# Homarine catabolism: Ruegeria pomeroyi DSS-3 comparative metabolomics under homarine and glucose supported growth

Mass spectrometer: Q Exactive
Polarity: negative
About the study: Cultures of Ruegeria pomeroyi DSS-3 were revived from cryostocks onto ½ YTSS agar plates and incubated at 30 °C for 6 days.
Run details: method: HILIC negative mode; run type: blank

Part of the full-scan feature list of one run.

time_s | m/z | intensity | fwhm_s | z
6 | 116.927 | 2.1e7 | 6 | -
6 | 156.012 | 1.2e7 | 4 | 1
6 | 68.013 | 5.3e6 | 5 | -
6 | 109.040 | 5.2e6 | 7 | -
6 | 80.964 | 3.2e6 | 8 | -
6 | 98.024 | 3.0e6 | 6 | -
6 | 86.024 | 2.5e6 | 6 | -
6 | 97.040 | 1.2e6 | 6 | -
6 | 99.925 | 1.1e6 | 5 | -
6 | 85.040 | 1.0e6 | 6 | -
6 | 113.035 | 9.5e5 | 7 | -
6 | 114.019 | 9.5e5 | 6 | -
6 | 87.008 | 9.3e5 | 6 | -
6 | 101.023 | 9.2e5 | 4 | -
6 | 100.003 | 8.8e5 | 7 | -
6 | 72.008 | 8.7e5 | 5 | -
6 | 184.007 | 7.1e5 | 7 | -
6 | 71.013 | 7.1e5 | 4 | -
6 | 115.039 | 6.7e5 | 4 | -
6 | 99.055 | 6.7e5 | 7 | -
6 | 100.039 | 5.5e5 | 5 | -
6 | 112.998 | 5.4e5 | 6 | -
6 | 87.019 | 5.0e5 | 6 | -
6 | 129.030 | 4.9e5 | 5 | -
6 | 139.050 | 4.9e5 | 4 | -
6 | 127.050 | 4.7e5 | 6 | -
6 | 87.044 | 3.6e5 | 9 | -
7 | 73.016 | 7.0e6 | 4 | -
7 | 83.024 | 6.1e6 | 5 | -
7 | 74.024 | 1.3e6 | 4 | -
7 | 110.024 | 4.1e5 | 9 | -
8 | 61.987 | 1.2e7 | 5 | -
8 | 85.998 | 1.1e7 | 5 | -
8 | 66.009 | 7.3e6 | 4 | -
8 | 96.959 | 2.1e6 | 4 | -
8 | 135.944 | 1.7e6 | 5 | -
8 | 72.992 | 1.7e6 | 5 | -
8 | 82.029 | 1.5e6 | 5 | -
8 | 99.019 | 1.4e6 | 6 | -
8 | 69.008 | 1.4e6 | 6 | -
8 | 96.008 | 1.3e6 | 5 | -
8 | 111.019 | 1.2e6 | 5 | -
8 | 88.003 | 8.2e5 | 5 | -
8 | 137.940 | 6.3e5 | 5 | -
8 | 84.008 | 6.1e5 | 4 | -
8 | 112.014 | 3.7e5 | 4 | -
9 | 283.264 | 6.7e7 | 6 | 1
9 | 255.233 | 2.4e7 | 5 | 1
9 | 281.249 | 5.0e5 | 6 | 1
10 | 75.008 | 1.8e6 | 412 | -
10 | 311.296 | 1.2e6 | 5 | 1
10 | 82.040 | 7.0e5 | 15 | -
10 | 194.905 | 5.1e5 | 23 | -
23 | 61.987 | 1.9e6 | 8 | -
23 | 80.964 | 6.0e5 | 58 | -
35 | 61.987 | 1.8e6 | 4 | -
38 | 166.054 | 1.1e6 | 107 | -
39 | 98.948 | 4.5e5 | 64 | -
40 | 61.987 | 1.8e6 | 8 | -
55 | 61.987 | 1.8e6 | 19 | -
67 | 61.987 | 1.8e6 | 14 | -
74 | 426.968 | 7.5e5 | 12 | 1
77 | 298.943 | 4.1e5 | 8 | -
79 | 567.229 | 8.2e5 | 15 | 1
79 | 351.045 | 5.5e5 | 9 | 1
80 | 301.048 | 3.8e5 | 8 | -
82 | 107.035 | 5.7e5 | 10 | 1
83 | 248.080 | 4.7e5 | 13 | -
87 | 61.987 | 1.6e6 | 5 | -
87 | 223.020 | 6.6e5 | 8 | 1
93 | 61.987 | 1.7e6 | 6 | -
94 | 143.107 | 4.8e5 | 5 | 1
99 | 61.987 | 1.8e6 | 6 | -
100 | 80.964 | 6.0e5 | 91 | -
103 | 242.176 | 6.0e5 | 9 | 1
104 | 129.091 | 5.2e5 | 8 | 1
105 | 171.102 | 3.8e5 | 15 | -
107 | 107.035 | 8.7e5 | 17 | -
107 | 82.040 | 5.2e5 | 9 | -
107 | 121.051 | 4.9e5 | 6 | -
107 | 61.987 | 1.9e6 | 6 | -
110 | 112.984 | 5.8e5 | 10 | -
113 | 217.042 | 4.0e5 | 7 | -
116 | 61.987 | 1.8e6 | 7 | -
116 | 149.060 | 1.6e6 | 6 | 1
117 | 115.075 | 2.7e6 | 6 | 1
120 | 81.045 | 1.5e6 | 400 | -
120 | 149.076 | 3.6e5 | 10 | 1
121 | 61.987 | 1.8e6 | 7 | -
128 | 98.955 | 5.2e5 | 17 | -
132 | 167.087 | 1.3e6 | 6 | 1
132 | 237.124 | 4.7e5 | 29 | 1
133 | 101.060 | 1.1e6 | 5 | 1
133 | 91.021 | 4.1e5 | 5 | -
134 | 209.045 | 1.3e6 | 5 | -
134 | 103.039 | 9.7e5 | 4 | -
135 | 357.062 | 8.7e5 | 4 | 1
135 | 178.026 | 6.7e5 | 4 | -
135 | 98.948 | 7.1e5 | 97 | -
137 | 61.987 | 1.9e6 | 19 | -
145 | 109.040 | 8.2e5 | 5 | -
145 | 121.051 | 4.1e5 | 4 | -
145 | 66.009 | 3.6e5 | 4 | -
147 | 61.987 | 1.8e6 | 10 | -
156 | 124.990 | 6.7e5 | 16 | -
160 | 61.987 | 1.7e6 | 9 | -
161 | 106.040 | 4.3e6 | 8 | 1
161 | 82.040 | 5.8e5 | 8 | -
161 | 65.013 | 5.3e5 | 5 | -
161 | 92.024 | 4.0e5 | 8 | -
165 | 61.987 | 1.8e6 | 6 | -
167 | 145.051 | 3.7e5 | 4 | -
176 | 61.987 | 1.7e6 | 10 | -
185 | 61.987 | 1.9e6 | 7 | -
188 | 129.060 | 4.4e6 | 17 | 1
188 | 61.987 | 1.8e6 | 6 | -
210 | 76.969 | 8.9e5 | 127 | -
212 | 61.987 | 1.7e6 | 13 | -
217 | 186.006 | 6.2e5 | 23 | -
220 | 110.975 | 3.6e5 | 14 | -
221 | 61.987 | 1.7e6 | 4 | -
226 | 61.987 | 1.7e6 | 5 | -
228 | 82.953 | 6.4e5 | 12 | -
232 | 61.987 | 1.7e6 | 11 | -
236 | 207.066 | 6.2e5 | 7 | 1
244 | 61.987 | 2.0e6 | 10 | -
245 | 172.957 | 1.0e6 | 98 | -
250 | 61.987 | 1.7e6 | 4 | -
252 | 95.979 | 4.1e5 | 9 | -
256 | 107.035 | 1.0e6 | 4 | -
261 | 61.987 | 2.0e6 | 12 | -
261 | 107.035 | 1.7e6 | 4 | -
261 | 83.024 | 1.6e6 | 15 | 1
261 | 109.039 | 1.4e6 | 4 | 1
261 | 82.040 | 1.1e6 | 4 | -
261 | 121.051 | 8.9e5 | 4 | -
261 | 66.008 | 5.8e5 | 5 | -
261 | 145.051 | 5.6e5 | 4 | -
261 | 163.062 | 4.7e5 | 4 | -
261 | 68.013 | 4.2e5 | 7 | -
261 | 136.051 | 4.1e5 | 4 | -
261 | 124.050 | 4.0e5 | 4 | -
261 | 148.051 | 3.9e5 | 4 | -
261 | 133.051 | 3.8e5 | 4 | -
261 | 120.056 | 3.6e5 | 4 | -
263 | 116.927 | 5.3e5 | 31 | -
263 | 98.948 | 4.8e5 | 5 | -
266 | 61.987 | 2.0e6 | 4 | -
271 | 121.051 | 5.1e5 | 4 | -
271 | 163.062 | 3.5e5 | 4 | -
275 | 98.948 | 4.7e5 | 33 | -
282 | 61.987 | 2.1e7 | 21 | -
282 | 62.984 | 3.4e6 | 18 | -
282 | 80.964 | 6.4e5 | 44 | -
285 | 146.965 | 4.7e5 | 22 | -
287 | 106.040 | 7.7e6 | 5 | 1
287 | 107.035 | 3.0e6 | 4 | -
287 | 132.056 | 1.4e6 | 4 | -
287 | 109.040 | 1.3e6 | 5 | 1
287 | 91.029 | 1.1e6 | 5 | -
287 | 133.051 | 9.6e5 | 4 | -
287 | 131.035 | 8.3e5 | 4 | -
287 | 121.051 | 8.2e5 | 4 | -
287 | 145.051 | 7.7e5 | 5 | -
287 | 120.056 | 7.4e5 | 4 | -
287 | 163.062 | 7.0e5 | 5 | -
287 | 148.051 | 6.9e5 | 4 | -
287 | 118.040 | 6.5e5 | 4 | -
287 | 147.067 | 6.1e5 | 5 | -
287 | 105.045 | 5.4e5 | 4 | -
287 | 175.062 | 5.4e5 | 5 | -
287 | 171.067 | 5.2e5 | 5 | -
287 | 92.024 | 5.0e5 | 8 | -
287 | 157.051 | 4.9e5 | 4 | -
287 | 136.051 | 4.4e5 | 4 | -
287 | 122.035 | 4.4e5 | 4 | -
287 | 130.040 | 4.3e5 | 4 | -
287 | 135.067 | 4.2e5 | 4 | -
287 | 177.077 | 4.2e5 | 5 | -
287 | 150.066 | 4.0e5 | 5 | -
287 | 172.062 | 3.8e5 | 5 | -
287 | 186.078 | 3.8e5 | 5 | -
287 | 124.050 | 3.6e5 | 4 | -
287 | 159.067 | 3.6e5 | 4 | -
292 | 83.024 | 1.1e6 | 14 | -
293 | 179.087 | 1.5e6 | 36 | -
294 | 134.046 | 6.8e5 | 20 | -
295 | 107.035 | 5.9e5 | 6 | -
300 | 95.979 | 4.4e5 | 53 | -
305 | 132.056 | 5.5e5 | 7 | -
305 | 145.051 | 3.9e5 | 8 | -
305 | 92.024 | 3.7e5 | 8 | -
305 | 83.024 | 1.2e6 | 8 | -
313 | 98.948 | 5.3e5 | 37 | -
318 | 61.987 | 1.9e6 | 7 | -
319 | 103.039 | 3.9e6 | 57 | 1
320 | 80.964 | 5.2e5 | 29 | -
322 | 61.987 | 1.8e6 | 7 | -
322 | 76.969 | 1.1e6 | 206 | -
333 | 61.987 | 1.9e6 | 10 | -
351 | 95.979 | 4.6e5 | 47 | -
352 | 61.987 | 1.8e6 | 14 | -
355 | 109.039 | 3.7e5 | 5 | -
357 | 61.987 | 3.1e6 | 5 | -
358 | 82.040 | 5.6e5 | 12 | -
358 | 121.051 | 4.0e5 | 4 | -
358 | 66.009 | 3.5e5 | 4 | -
360 | 61.987 | 1.7e6 | 10 | -
363 | 139.058 | 4.2e5 | 20 | 1
363 | 98.948 | 4.1e5 | 9 | -
377 | 61.987 | 1.8e6 | 9 | -
379 | 98.948 | 4.1e5 | 32 | -
389 | 61.987 | 1.9e6 | 14 | -
397 | 109.040 | 6.2e5 | 55 | 1
397 | 121.051 | 4.5e5 | 4 | -
401 | 83.024 | 9.0e5 | 13 | -
408 | 166.053 | 1.2e6 | 422 | -
409 | 81.045 | 8.6e5 | 79 | -
410 | 83.024 | 8.6e5 | 10 | -
410 | 132.056 | 5.7e5 | 8 | -
412 | 116.927 | 4.2e5 | 90 | -
414 | 109.040 | 3.8e5 | 7 | -
434 | 107.035 | 2.0e6 | 4 | -
434 | 109.039 | 1.3e6 | 4 | 1
434 | 83.024 | 1.2e6 | 4 | -
434 | 121.051 | 8.4e5 | 4 | -
434 | 132.056 | 8.4e5 | 5 | -
434 | 82.040 | 6.6e5 | 4 | -
434 | 134.035 | 5.5e5 | 4 | -
434 | 91.029 | 5.3e5 | 5 | 1
434 | 145.051 | 5.1e5 | 4 | -
434 | 136.051 | 5.0e5 | 4 | -
434 | 133.051 | 4.6e5 | 5 | -
434 | 163.062 | 4.6e5 | 4 | -
434 | 148.051 | 4.6e5 | 4 | -
434 | 68.013 | 4.5e5 | 4 | -
434 | 120.056 | 4.3e5 | 5 | -
434 | 122.035 | 3.6e5 | 4 | -
442 | 61.987 | 2.4e6 | 73 | -
442 | 126.997 | 1.8e6 | 16 | -
447 | 106.040 | 4.6e6 | 6 | 1
447 | 132.056 | 6.9e5 | 6 | 1
448 | 107.035 | 1.2e6 | 5 | 1
448 | 145.051 | 5.5e5 | 4 | -
448 | 120.056 | 4.3e5 | 5 | -
457 | 154.946 | 7.4e5 | 40 | -
458 | 109.039 | 7.4e5 | 10 | -
462 | 172.957 | 2.0e6 | 40 | -
464 | 116.927 | 3.6e5 | 24 | -
465 | 107.035 | 1.1e6 | 12 | 1
465 | 132.056 | 8.8e5 | 4 | 1
465 | 91.029 | 6.5e5 | 12 | -
465 | 145.051 | 4.3e5 | 6 | -
465 | 120.056 | 4.0e5 | 6 | -
465 | 121.051 | 3.7e5 | 4 | -
467 | 287.122 | 4.1e5 | 19 | -
468 | 109.039 | 7.3e5 | 17 | -
472 | 95.979 | 5.3e5 | 122 | -
477 | 75.007 | 1.2e6 | 9 | -
486 | 68.013 | 3.8e5 | 5 | -
487 | 106.040 | 4.9e6 | 8 | 1
487 | 61.995 | 4.5e6 | 550 | -
487 | 62.996 | 3.7e6 | 551 | -
487 | 83.024 | 1.4e6 | 5 | -
487 | 107.035 | 1.4e6 | 4 | -
487 | 75.008 | 1.2e6 | 25 | -
487 | 109.040 | 1.1e6 | 6 | -
487 | 81.045 | 8.9e5 | 7 | -
487 | 132.056 | 8.8e5 | 8 | -
487 | 145.051 | 5.9e5 | 5 | -
487 | 82.040 | 5.5e5 | 5 | -
487 | 65.013 | 5.2e5 | 5 | -
487 | 92.024 | 4.8e5 | 5 | -
487 | 82.029 | 4.5e5 | 4 | -
487 | 305.679 | 3.8e5 | 39 | -
487 | 136.051 | 3.6e5 | 5 | -
488 | 356.875 | 4.4e5 | 27 | -
488 | 178.843 | 3.6e5 | 23 | -
489 | 252.884 | 1.4e6 | 44 | -
489 | 182.824 | 5.2e5 | 39 | -
490 | 140.918 | 1.9e6 | 34 | -
490 | 358.873 | 4.2e5 | 28 | -
491 | 80.916 | 1.9e7 | 31 | -
491 | 142.916 | 1.8e6 | 34 | -
491 | 254.882 | 1.5e6 | 44 | -
491 | 61.996 | 4.7e5 | 111 | -
492 | 303.681 | 5.6e5 | 40 | -
493 | 78.918 | 1.6e7 | 32 | -
493 | 218.896 | 3.8e5 | 27 | -
505 | 301.683 | 4.9e5 | 40 | -
507 | 61.987 | 1.2e6 | 16 | -
507 | 80.964 | 9.8e5 | 26 | -
507 | 98.948 | 4.2e5 | 60 | -
511 | 107.035 | 1.1e6 | 8 | 1
511 | 145.051 | 4.7e5 | 8 | -
511 | 65.013 | 4.2e5 | 7 | -
512 | 61.987 | 1.4e6 | 5 | -
512 | 75.007 | 9.9e5 | 9 | -
513 | 330.861 | 5.2e5 | 17 | -
514 | 332.859 | 5.0e5 | 19 | 1
518 | 61.987 | 1.5e6 | 14 | -
521 | 76.969 | 1.1e6 | 119 | -
522 | 172.957 | 1.2e6 | 14 | -
522 | 75.008 | 9.4e5 | 13 | -
523 | 154.946 | 4.5e5 | 12 | -
524 | 153.039 | 1.2e6 | 14 | -
528 | 83.024 | 1.0e6 | 10 | -
528 | 109.039 | 7.3e5 | 15 | -
532 | 75.007 | 7.8e5 | 6 | -
533 | 80.964 | 3.6e5 | 21 | -
534 | 83.024 | 1.3e6 | 19 | 1
534 | 109.039 | 8.5e5 | 5 | -
534 | 65.013 | 4.4e5 | 10 | -
534 | 92.024 | 4.1e5 | 19 | -
534 | 82.040 | 3.9e5 | 4 | -
536 | 167.836 | 3.6e5 | 31 | -
537 | 134.894 | 6.0e5 | 34 | -
539 | 61.987 | 1.5e6 | 13 | -
540 | 75.008 | 7.6e5 | 33 | -
541 | 208.934 | 3.0e6 | 41 | -
541 | 239.066 | 1.5e6 | 13 | 1
543 | 210.931 | 1.3e6 | 38 | -
544 | 94.924 | 5.2e5 | 16 | -
546 | 61.987 | 1.7e6 | 8 | -
550 | 269.077 | 6.8e5 | 12 | -
550 | 94.924 | 6.2e5 | 6 | -
552 | 330.919 | 6.2e5 | 65 | 1
558 | 94.924 | 6.6e5 | 9 | -
565 | 70.945 | 3.7e5 | 20 | -
570 | 61.987 | 2.3e6 | 62 | -
573 | 72.942 | 4.1e5 | 19 | -
577 | 112.984 | 4.1e5 | 37 | -
578 | 75.008 | 5.2e5 | 28 | -
588 | 70.945 | 5.5e5 | 23 | -
590 | 72.942 | 5.2e5 | 25 | -
596 | 96.969 | 5.9e6 | 59 | 1
596 | 112.984 | 4.7e5 | 25 | -
600 | 94.924 | 7.0e5 | 27 | -
602 | 128.891 | 3.8e5 | 15 | 1
602 | 94.924 | 6.8e5 | 7 | -
602 | 245.043 | 6.1e5 | 9 | 1
603 | 92.927 | 9.9e5 | 72 | -
604 | 130.888 | 5.0e5 | 17 | 1
605 | 157.010 | 5.3e5 | 8 | 1
605 | 312.908 | 3.6e5 | 13 | 1
607 | 208.934 | 3.3e6 | 9 | -
607 | 210.931 | 1.3e6 | 10 | -
607 | 286.912 | 7.2e5 | 11 | -
607 | 132.867 | 6.5e5 | 9 | -
607 | 134.864 | 4.0e5 | 24 | -
609 | 169.833 | 5.0e5 | 12 | -
609 | 167.836 | 4.1e5 | 13 | -
614 | 83.024 | 8.5e5 | 8 | -
614 | 75.008 | 6.4e5 | 17 | 1
615 | 109.040 | 7.7e5 | 9 | 1
615 | 81.045 | 6.6e5 | 15 | -
615 | 145.051 | 5.2e5 | 7 | -
617 | 95.975 | 3.8e5 | 5 | -
621 | 95.979 | 5.5e5 | 18 | -
622 | 96.976 | 3.8e5 | 4 | -
623 | 166.053 | 5.7e5 | 65 | -
624 | 95.975 | 6.4e5 | 12 | -
627 | 115.002 | 4.8e5 | 20 | -
631 | 128.031 | 1.4e6 | 10 | -
632 | 61.987 | 1.6e6 | 9 | -
634 | 75.008 | 6.8e5 | 48 | -
637 | 83.024 | 7.6e5 | 24 | -
638 | 107.035 | 8.9e5 | 15 | -
638 | 132.056 | 5.8e5 | 17 | 1
638 | 91.029 | 4.6e5 | 18 | -
638 | 145.051 | 4.0e5 | 14 | -
641 | 81.045 | 6.3e5 | 50 | -
643 | 61.987 | 1.7e6 | 28 | -
643 | 80.964 | 6.4e5 | 39 | -
644 | 95.979 | 5.8e5 | 26 | -
644 | 96.969 | 5.2e5 | 22 | -
648 | 96.976 | 4.2e5 | 19 | -
649 | 80.964 | 5.6e5 | 24 | -
656 | 96.976 | 4.4e5 | 16 | -
663 | 95.979 | 6.4e5 | 31 | -
665 | 165.018 | 2.6e6 | 11 | 1
665 | 121.028 | 8.9e5 | 11 | -
677 | 61.987 | 1.5e6 | 20 | -
677 | 351.041 | 1.5e6 | 17 | 1
681 | 96.976 | 5.1e5 | 44 | -
684 | 95.979 | 7.8e5 | 12 | -
687 | 154.946 | 1.9e6 | 143 | -
688 | 172.957 | 5.7e6 | 146 | -
688 | 173.957 | 5.9e5 | 144 | -
688 | 174.954 | 4.0e5 | 141 | -
689 | 94.979 | 1.4e7 | 196 | -
689 | 76.969 | 1.6e6 | 155 | -
689 | 61.987 | 1.4e6 | 5 | -
690 | 75.008 | 6.5e5 | 24 | -
691 | 232.924 | 8.7e5 | 86 | -
696 | 128.034 | 8.8e5 | 7 | -
696 | 83.024 | 7.2e5 | 8 | -
699 | 61.987 | 1.4e6 | 5 | -
699 | 80.964 | 5.0e5 | 31 | -
700 | 106.040 | 2.5e6 | 12 | 1
